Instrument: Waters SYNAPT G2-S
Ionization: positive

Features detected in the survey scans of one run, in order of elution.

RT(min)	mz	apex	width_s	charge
6.16	121.065	1.1e3	40	-
6.16	173.097	1.0e3	46	-
6.16	159.081	8.1e2	32	-
6.22	187.148	2.1e3	37	-
6.22	165.055	1.8e3	29	-
6.22	435.160	1.7e3	46	-
6.22	219.137	1.2e3	74	-
6.22	360.181	6.1e2	36	-
6.28	205.159	2.1e3	41	-
6.28	221.154	1.9e3	66	-
6.28	227.180	1.4e3	37	-
6.28	303.157	9.7e2	61	-
6.36	213.163	1.9e3	44	-
6.36	171.117	1.5e3	32	-
6.36	109.101	1.4e3	74	-
6.36	179.107	1.2e3	34	-
6.36	175.148	1.1e3	74	-
6.36	359.260	1.1e3	29	-
6.36	321.166	1.0e3	20	-
6.36	195.137	8.7e2	32	-
6.36	191.143	7.2e2	36	-
6.42	175.111	1.7e3	83	-
6.42	273.184	8.4e2	49	-
6.42	327.175	8.1e2	42	-
6.50	223.169	2.1e3	41	-
6.50	247.169	2.0e3	42	-
6.50	381.187	1.8e3	25	-
6.50	151.112	1.8e3	41	-
6.50	349.198	1.6e3	32	-
6.50	118.065	1.6e3	66	-
6.50	463.192	1.5e3	37	-
6.50	473.173	1.5e3	37	-
6.56	479.187	1.8e3	41	-
6.56	137.060	1.3e3	49	-
6.56	249.147	1.1e3	49	-
6.56	135.080	1.0e3	66	-
6.64	483.218	1.9e3	37	-
6.64	511.249	1.9e3	24	-
6.64	263.162	1.8e3	37	-
6.64	425.177	1.7e3	16	-
6.64	531.217	1.6e3	25	-
6.64	277.215	1.2e3	20	-
6.64	414.268	9.0e2	74	-
6.64	163.112	8.7e2	61	-
6.64	339.177	6.9e2	29	-
6.70	249.185	8.6e2	53	-
6.76	189.164	1.9e3	41	-
6.76	467.187	1.6e3	66	-
6.76	235.168	1.5e3	42	-
6.76	469.202	1.3e3	20	-
6.76	275.161	1.3e3	37	-
6.76	207.174	1.0e3	37	-
6.84	215.105	1.9e3	58	-
6.84	465.208	1.6e3	34	-
6.84	135.117	1.4e3	57	-
6.84	193.122	1.3e3	62	-
6.84	177.127	1.2e3	74	-
6.84	161.096	5.2e2	25	-
6.90	323.182	1.9e3	49	-
6.90	519.295	1.8e3	24	-
6.90	521.268	1.7e3	37	-
6.90	393.223	1.3e3	12	-
6.90	349.197	9.7e2	29	-
6.90	347.181	9.6e2	24	-
6.98	519.255	1.8e3	17	-
6.98	455.222	1.3e3	22	-
6.98	429.242	6.6e2	32	-
6.98	377.228	5.9e2	32	-
7.04	563.281	1.1e3	17	-
7.04	305.171	7.7e2	53	-
7.04	101.964	3.8e2	71	-
7.04	467.216	3.6e2	28	-
7.12	143.959	6.7e2	141	-
7.18	321.256	1.8e3	28	-
7.18	267.170	9.6e2	33	-
7.18	537.261	7.4e2	32	-
7.18	259.094	6.8e2	20	-
7.18	331.188	4.9e2	28	-
7.18	287.099	4.1e2	25	-
7.24	233.153	2.6e2	48	-
7.32	281.185	7.7e2	20	-
7.32	153.067	5.0e2	25	-
7.38	371.165	1.1e3	23	-
7.38	277.138	5.9e2	20	-
7.38	339.178	3.6e2	20	-
7.45	419.202	2.1e3	13	-
7.45	517.237	4.6e2	20	-
7.51	405.223	7.9e2	20	-
7.51	479.256	3.5e2	32	-
7.59	230.248	1.8e3	12	-
7.59	494.277	3.7e2	12	-
7.65	367.206	7.7e2	20	-
7.65	277.176	4.7e2	28	-
7.65	351.252	4.0e2	36	-
7.65	317.116	3.8e2	20	-
7.65	178.123	2.7e2	56	-
7.65	140.962	2.2e2	64	-
7.71	449.251	7.1e2	44	-
7.71	323.182	6.4e2	15	-
7.71	339.249	6.1e2	20	-
